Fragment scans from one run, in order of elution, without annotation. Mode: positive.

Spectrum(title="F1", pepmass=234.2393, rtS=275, MZ=[88.8913, 98.0251, 102.0938, 105.0348, 105.0554, 107.0879, 110.9736, 119.0808, 119.9750, 122.0569, 127.0337, 127.0562, 128.9452, 138.0071, 138.0352, 153.1261, 160.0410, 161.0396, 164.0486, 165.0416, 170.0101, 178.1206, 179.1227, 182.0805, 183.0674, 184.0299, 189.0882, 191.1049, 193.0536, 195.0373, 196.1809, 215.1430, 217.0434, 227.0882, 230.2479, 231.1305], height=[20, 17, 18, 100, 17, 20, 16, 18, 19, 17, 17, 19, 19, 18, 17, 21, 18, 22, 23, 21, 17, 50, 16, 17, 22, 17, 20, 18, 43, 19, 22, 29, 23, 20, 18, 18])

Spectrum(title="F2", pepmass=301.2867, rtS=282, MZ=[91.0566, 118.0689, 119.0816, 120.0943, 120.9077, 121.1049, 131.0842, 133.1008, 145.1006, 146.1066, 149.1298, 159.1199, 161.1332, 167.1063, 169.1044, 171.1150, 173.1275, 181.0989, 183.1179, 185.1318, 187.1468, 191.1093, 197.1308, 201.1297, 205.1204, 219.1395, 229.1624, 237.1651, 241.1944, 242.1927, 255.1739, 259.0564, 259.1700, 265.1938, 283.2035, 299.2043], height=[21, 22, 21, 23, 21, 52, 26, 65, 66, 22, 39, 48, 29, 40, 25, 33, 30, 21, 32, 22, 41, 31, 30, 38, 34, 24, 23, 27, 48, 36, 30, 28, 44, 24, 100, 28])

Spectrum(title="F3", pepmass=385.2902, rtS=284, MZ=[99.1040, 107.0437, 131.0875, 136.1783, 143.9784, 147.1163, 149.1046, 152.0717, 153.0574, 163.0004, 182.1077, 191.1355, 192.1135, 219.1050, 235.1205, 237.1434, 243.0530, 249.1509, 253.1160, 271.1186, 273.2297, 281.1447, 291.1865, 292.1970, 307.1577, 308.9518, 308.9798, 309.2047, 310.2072, 311.2110, 324.1938, 326.1747, 333.2535, 338.2272, 363.2309, 365.2324], height=[7, 6, 7, 8, 7, 7, 7, 6, 6, 7, 6, 7, 6, 6, 6, 7, 7, 6, 13, 7, 8, 8, 13, 7, 9, 6, 7, 100, 16, 6, 7, 6, 8, 7, 6, 7])

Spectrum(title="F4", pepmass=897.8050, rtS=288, MZ=[239.0916, 241.1148, 253.1079, 254.1136, 257.1020, 267.1212, 271.1200, 272.1241, 273.1240, 275.1092, 289.1308, 306.1453, 307.1573, 308.1602, 321.1405, 323.1527, 325.1671, 326.1730, 331.1868, 343.1741, 454.2537, 467.2697, 507.2944, 519.2969, 521.3149, 522.3184, 539.3445, 575.3486, 576.3683, 593.3673, 611.3813, 612.3857, 613.3817, 615.3607, 615.4492, 617.3986], height=[20, 11, 89, 20, 12, 9, 70, 12, 8, 10, 15, 9, 92, 28, 9, 21, 47, 18, 17, 14, 9, 17, 9, 11, 21, 12, 10, 8, 8, 11, 100, 39, 15, 9, 8, 10])

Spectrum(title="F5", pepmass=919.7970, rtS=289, MZ=[213.0204, 221.0442, 237.1169, 239.0968, 253.1108, 261.1230, 270.0805, 289.0811, 291.0876, 307.1553, 310.1733, 313.1710, 325.1675, 329.1445, 330.1447, 331.1847, 343.1727, 347.1538, 349.1776, 447.2233, 489.2554, 531.2861, 543.3002, 544.2928, 565.2845, 611.3757, 613.4172, 615.3585, 616.3613, 631.3484, 633.3624, 634.3669, 634.4228, 637.3429, 639.3737, 640.4067], height=[20, 16, 16, 24, 41, 15, 15, 16, 22, 28, 15, 19, 24, 15, 17, 42, 18, 26, 15, 18, 16, 18, 20, 21, 19, 17, 17, 22, 24, 18, 64, 47, 19, 19, 100, 24])

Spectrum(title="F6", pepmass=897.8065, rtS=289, MZ=[239.0929, 253.1105, 254.1137, 257.1039, 267.1216, 271.1201, 272.1213, 275.1153, 283.1230, 285.1441, 289.1304, 305.1391, 307.1574, 308.1604, 309.1604, 313.1657, 323.1497, 325.1678, 326.1701, 331.1823, 343.1789, 344.1862, 348.1841, 467.2638, 479.2739, 519.2986, 521.3101, 522.3196, 526.3069, 575.3577, 609.3784, 611.3796, 612.3821, 613.3895, 614.3972, 617.4005], height=[19, 60, 8, 6, 8, 28, 8, 6, 5, 6, 16, 4, 77, 17, 6, 5, 13, 35, 12, 12, 15, 6, 5, 5, 4, 5, 22, 6, 5, 7, 6, 100, 23, 6, 7, 8])

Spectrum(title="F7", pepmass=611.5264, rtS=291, MZ=[223.0989, 224.1053, 225.0766, 239.0950, 242.1724, 253.1103, 254.1127, 257.1039, 258.1123, 259.1241, 267.1290, 271.1205, 272.1238, 275.1134, 287.1140, 289.1317, 301.1209, 304.1513, 307.1577, 308.1600, 309.1668, 323.1523, 323.2187, 324.1579, 325.1677, 326.1707, 327.1664, 327.1989, 329.1676, 331.1845, 340.2171, 343.1792, 349.1952, 376.1529, 505.2885, 521.3146], height=[10, 6, 6, 27, 5, 78, 13, 14, 6, 6, 6, 45, 6, 11, 7, 16, 5, 5, 100, 26, 6, 14, 6, 5, 66, 16, 6, 7, 7, 12, 5, 20, 6, 6, 5, 10])

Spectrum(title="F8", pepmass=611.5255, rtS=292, MZ=[195.0690, 211.0620, 212.0586, 223.0995, 228.1156, 229.0749, 235.1247, 239.0957, 240.1003, 253.1093, 254.1109, 257.1041, 265.1114, 271.1208, 272.1207, 275.1131, 285.1510, 289.1352, 290.1368, 305.1417, 307.1581, 308.1598, 323.1514, 325.1664, 326.1748, 329.1659, 331.1891, 341.1595, 343.1814, 383.1737, 480.2692, 507.3082, 508.2992, 510.3157, 521.3115, 573.3342], height=[6, 33, 9, 17, 7, 18, 6, 39, 11, 100, 9, 15, 11, 58, 14, 10, 6, 30, 8, 13, 79, 30, 14, 68, 12, 15, 17, 9, 37, 6, 7, 7, 9, 8, 10, 7])

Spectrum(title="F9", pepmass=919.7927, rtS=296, MZ=[195.0961, 211.0656, 229.0724, 253.1090, 262.1254, 271.1236, 277.0650, 279.1303, 291.0860, 291.1217, 307.1585, 315.0829, 325.1657, 326.1762, 331.1768, 347.1605, 348.1602, 349.1636, 353.1658, 405.1521, 425.2417, 447.2001, 501.2435, 502.2505, 519.2572, 547.3408, 597.3441, 611.3809, 615.3487, 616.3519, 633.3639, 634.3679, 635.3728, 636.3833, 639.3787, 677.9796], height=[28, 32, 34, 27, 22, 17, 23, 18, 18, 26, 32, 16, 37, 21, 51, 39, 20, 34, 17, 19, 19, 34, 35, 19, 17, 18, 23, 37, 17, 26, 100, 57, 23, 26, 65, 21])

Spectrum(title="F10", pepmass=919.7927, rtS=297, MZ=[211.0626, 229.0736, 233.0439, 241.0744, 247.0786, 307.1585, 308.1603, 313.1737, 325.1689, 329.1496, 331.1618, 343.1712, 347.1554, 349.1680, 353.1664, 365.1515, 365.1916, 367.1804, 383.1735, 405.1542, 433.2359, 480.2711, 501.2443, 502.2584, 503.2555, 547.3366, 597.3343, 611.3804, 615.3566, 633.3658, 634.3584, 635.3764, 636.4030, 637.3710, 639.3804, 640.3860], height=[50, 28, 14, 13, 18, 52, 18, 26, 23, 13, 18, 18, 29, 29, 23, 13, 14, 17, 14, 26, 12, 13, 22, 14, 22, 14, 18, 28, 17, 100, 18, 35, 19, 15, 30, 13])

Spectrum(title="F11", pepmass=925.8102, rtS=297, MZ=[187.0706, 205.0798, 211.0611, 217.0793, 229.0754, 268.1380, 307.1594, 313.1730, 314.1766, 325.1641, 331.1808, 332.1896, 339.1614, 343.1756, 353.1673, 355.1855, 356.1889, 357.1690, 358.1724, 367.1820, 373.1549, 406.1690, 407.1672, 517.2821, 518.2912, 565.2945, 611.3860, 635.3874, 637.3829, 639.3809, 640.3824, 641.3995, 643.3873, 644.3944, 922.0046, 923.0010], height=[11, 12, 22, 21, 16, 11, 30, 53, 12, 11, 45, 9, 20, 11, 28, 17, 11, 23, 9, 12, 9, 9, 9, 26, 9, 9, 13, 9, 13, 100, 47, 16, 36, 14, 30, 21])

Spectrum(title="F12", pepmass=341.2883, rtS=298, MZ=[91.0752, 105.0949, 111.0387, 119.8410, 135.1472, 145.1260, 155.1393, 164.0834, 171.1562, 171.1771, 171.8835, 175.1527, 194.0624, 194.1040, 203.1864, 208.1442, 211.1089, 212.1227, 212.1952, 217.1202, 223.2006, 231.1831, 237.2658, 242.2428, 243.1451, 249.2188, 277.1412, 297.2506, 306.2707, 323.2249, 323.2725, 325.2405, 326.2339, 339.2681, 339.3843, 341.2852], height=[6, 6, 5, 5, 6, 6, 21, 5, 6, 6, 6, 8, 5, 5, 5, 5, 7, 6, 5, 7, 5, 5, 6, 5, 6, 5, 6, 5, 5, 5, 15, 7, 5, 36, 5, 100])

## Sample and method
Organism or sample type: Cyanobacteria
Mass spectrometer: maXis
Preparation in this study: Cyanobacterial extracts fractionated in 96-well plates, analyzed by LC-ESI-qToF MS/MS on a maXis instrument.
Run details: method: LC-ESI-qToF MS/MS, maXis
Project: Cyanobacteria
